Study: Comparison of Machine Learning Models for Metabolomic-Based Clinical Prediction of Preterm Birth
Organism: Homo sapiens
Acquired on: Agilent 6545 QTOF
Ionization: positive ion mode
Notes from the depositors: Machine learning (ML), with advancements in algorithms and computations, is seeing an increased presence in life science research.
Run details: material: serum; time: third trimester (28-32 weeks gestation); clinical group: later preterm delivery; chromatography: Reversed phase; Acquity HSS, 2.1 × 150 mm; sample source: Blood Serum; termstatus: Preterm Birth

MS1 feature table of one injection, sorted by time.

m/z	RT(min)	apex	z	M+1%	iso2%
928.550	5.05	1.3e3	-	-	-
683.427	5.05	7.4e2	-	-	-
872.013	5.06	1.6e3	2	115	-
287.146	5.06	1.3e3	-	-	-
823.988	5.06	5.6e2	-	-	-
817.483	5.06	1.1e3	-	-	-
984.583	5.06	7.6e2	-	-	-
879.521	5.06	7.1e2	-	-	-
767.952	5.06	6.2e2	-	-	-
247.093	5.07	2.7e3	1	14	-
927.548	5.07	1.7e3	2	96	-
873.016	5.07	1.0e3	-	-	-
219.099	5.07	1.0e3	-	-	-
794.487	5.07	5.1e2	-	-	-
272.154	5.08	1.6e3	-	-	-
249.109	5.08	1.3e3	-	-	-
823.486	5.08	6.9e2	-	-	-
241.104	5.09	2.8e3	1	11	-
983.081	5.09	1.3e3	-	-	-
925.548	5.09	7.5e2	-	-	-
879.019	5.09	5.9e2	-	-	-
104.043	5.09	5.5e2	-	-	-
177.088	5.09	2.5e3	-	-	-
509.291	5.09	1.3e3	-	-	-
124.557	5.09	8.6e2	-	-	-
199.131	5.10	6.6e2	-	-	-
123.080	5.10	5.1e2	-	-	-
984.083	5.10	9.9e2	1	28	-
335.136	5.11	2.9e3	1	15	-
145.070	5.11	2.5e3	-	-	-
934.552	5.11	7.1e2	2	90	-
267.994	5.11	5.4e2	-	-	-
384.203	5.11	1.2e3	2	40	-
232.985	5.12	1.2e3	-	-	-
880.017	5.12	5.2e2	-	-	-
212.059	5.12	5.1e2	-	-	-
125.096	5.12	6.0e2	-	-	-
207.063	5.13	2.6e3	-	-	-
983.583	5.13	1.7e3	-	-	-
990.086	5.13	5.2e2	2	137	-
483.292	5.14	1.1e3	1	28	-
594.360	5.14	7.9e2	-	-	-
663.266	5.15	7.2e2	-	-	-
109.101	5.15	1.4e3	-	-	-
300.216	5.15	1.3e3	-	-	-
674.257	5.16	8.1e2	2	65	-
682.239	5.16	7.9e2	2	82	-
251.088	5.16	1.6e3	-	-	-
663.766	5.17	5.4e2	-	-	-
269.099	5.18	2.7e3	1	14	-
256.165	5.19	9.3e2	-	-	-
583.328	5.19	1.7e3	1	25	-
123.057	5.19	1.2e3	-	-	-
227.161	5.19	5.6e2	-	-	-
291.111	5.20	1.8e3	-	-	-
406.215	5.20	1.3e3	2	28	-
131.085	5.20	8.3e2	-	-	-
240.121	5.20	1.1e3	-	-	-
150.091	5.20	1.0e3	-	-	-
164.104	5.21	9.3e2	-	-	-
269.135	5.21	2.2e3	1	16	-
135.044	5.21	1.5e3	-	-	-
405.208	5.21	1.3e3	-	-	-
210.110	5.21	5.9e2	-	-	-
553.318	5.22	8.2e2	-	-	-
222.148	5.22	5.3e2	-	-	-
107.513	5.22	7.3e2	-	-	-
996.590	5.22	5.2e2	-	-	-
207.099	5.23	3.6e3	1	10	-
271.114	5.23	3.0e3	1	13	-
317.192	5.23	2.7e3	-	-	-
263.125	5.23	6.0e2	-	-	-
194.117	5.24	1.6e3	-	-	-
207.159	5.25	1.4e3	-	-	-
283.150	5.25	6.4e2	-	-	-
135.080	5.25	5.1e2	-	-	-
316.172	5.26	1.2e3	-	-	-
725.743	5.26	7.3e2	1	36	-
728.749	5.26	9.4e2	2	56	-
428.230	5.26	8.6e2	2	41	-
283.114	5.27	2.0e3	1	14	-
731.757	5.27	9.1e2	2	65	-
299.181	5.27	8.4e2	-	-	-
243.120	5.27	8.4e2	-	-	-
222.109	5.28	7.2e2	-	-	-
321.130	5.29	1.3e3	-	-	-
297.130	5.29	1.1e3	-	-	-
386.240	5.29	9.9e2	-	-	-
279.119	5.29	1.7e3	-	-	-
208.130	5.30	2.2e3	1	14	-
206.115	5.30	1.3e3	-	-	-
497.308	5.30	7.9e2	-	-	-
186.149	5.30	7.0e2	-	-	-
627.354	5.30	5.7e2	-	-	-
231.158	5.30	3.8e3	1	13	-
144.062	5.30	8.8e2	-	-	-
295.151	5.30	7.0e2	-	-	-
329.156	5.31	5.9e2	-	-	-
139.112	5.31	5.2e2	-	-	-
184.206	5.32	7.3e2	-	-	-
